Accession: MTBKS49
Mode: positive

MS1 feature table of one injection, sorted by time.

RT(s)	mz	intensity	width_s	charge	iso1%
1021	321.314	7.4e1	4	-	-
1021	787.467	6.1e1	5	-	-
1021	663.392	4.7e1	5	-	-
1022	501.353	1.3e2	10	1	43
1022	810.525	7.5e1	3	1	51
1022	771.483	7.2e1	4	-	-
1022	645.390	4.6e1	6	-	-
1022	698.443	1.3e2	5	1	40
1022	658.409	8.7e1	5	-	-
1022	952.589	7.3e1	5	1	57
1022	720.409	6.8e1	4	-	-
1022	312.322	6.3e1	5	-	-
1022	743.446	4.8e1	6	1	77
1023	738.473	1.8e2	4	1	49
1023	609.290	1.5e2	8	-	-
1023	536.155	4.9e1	4	-	-
1024	610.177	6.2e1	4	1	56
1024	146.980	4.4e1	18	-	-
1025	588.470	4.7e1	6	-	-
1026	519.292	1.3e2	12	-	-
1026	569.413	8.1e1	10	-	-
1026	518.288	4.8e1	3	-	-
1027	517.294	1.2e2	12	-	-
1027	848.482	4.9e1	5	-	-
1027	596.476	4.8e1	5	-	-
1028	615.484	1.7e2	11	-	-
1028	142.096	6.0e1	19	-	-
1028	888.527	5.7e1	7	1	52
1028	982.639	5.5e1	8	-	-
1028	928.568	1.2e2	5	-	-
1028	976.547	8.0e1	10	-	-
1028	980.625	5.7e1	7	-	-
1028	854.417	4.7e1	6	-	-
1028	981.616	4.4e1	4	-	-
1029	609.294	1.3e2	10	1	21
1029	529.384	7.3e1	10	-	-
1029	371.312	6.4e1	5	-	-
1029	655.269	4.5e1	11	-	-
1029	933.539	4.3e1	8	-	-
1029	391.276	1.1e2	10	-	-
1029	621.263	1.1e2	11	-	-
1029	102.074	7.2e1	21	-	-
1030	111.117	1.2e2	5	-	-
1030	391.281	1.2e2	11	-	-
1030	419.312	1.2e2	7	-	-
1030	1043.480	8.8e1	13	1	57
1030	651.271	5.4e1	6	1	53
1030	324.319	5.0e1	4	-	-
1030	109.102	4.9e1	3	-	-
1030	125.132	4.8e1	4	-	-
1030	520.292	4.1e1	6	1	27
1030	595.466	1.0e2	13	-	-
1030	267.265	8.1e1	5	1	23
1030	977.544	4.4e1	5	-	-
1030	354.326	4.3e1	4	-	-
1031	975.539	1.2e2	17	-	-
1031	616.480	4.4e1	8	-	-
1031	956.613	1.7e2	21	1	36
1031	371.307	6.6e1	9	-	-
1031	622.268	6.0e1	20	-	-
1033	529.390	6.8e1	4	-	-
1034	188.957	5.0e1	30	-	-
1034	190.957	4.9e1	12	-	-
1035	770.568	1.1e2	7	1	48
1035	337.268	6.2e1	7	-	-
1035	336.257	5.5e1	6	-	-
1035	573.485	4.8e1	4	1	60
1036	108.906	9.9e1	47	-	-
1037	327.247	5.8e1	4	-	-
1037	569.419	8.0e1	12	-	-
1039	190.955	5.4e1	9	-	-
1039	976.550	4.4e1	8	-	-
1040	928.562	1.2e2	17	1	52
1040	106.906	9.2e1	47	-	-
1040	976.537	5.6e1	7	-	-
1040	889.532	4.9e1	7	-	-
1042	765.539	8.8e1	7	-	-
1043	888.529	8.7e1	15	-	-
1043	904.684	4.1e1	5	-	-
1043	663.450	1.6e2	7	1	48
1044	848.494	8.6e1	19	-	-
1044	763.515	1.2e2	4	-	-
1044	747.513	4.8e1	8	-	-
1045	742.494	4.2e1	4	-	-
1046	855.414	1.7e2	4	1	45
1046	787.470	1.4e2	4	-	-
1046	740.488	1.1e2	4	-	-
1046	700.456	9.0e1	4	-	-
1046	722.430	5.2e1	3	-	-
1046	749.516	4.8e1	5	1	76
1047	698.439	9.8e1	4	1	47
1047	660.424	7.2e1	4	-	-
1047	501.353	7.0e1	4	-	-
1047	543.398	6.5e1	5	-	-
1047	461.320	4.8e1	2	-	-
1047	728.589	5.2e1	2	-	-
1048	788.481	8.0e1	4	-	-
1048	102.072	5.8e1	7	-	-
1048	731.482	5.1e1	5	-	-
1048	337.267	9.8e1	5	-	-
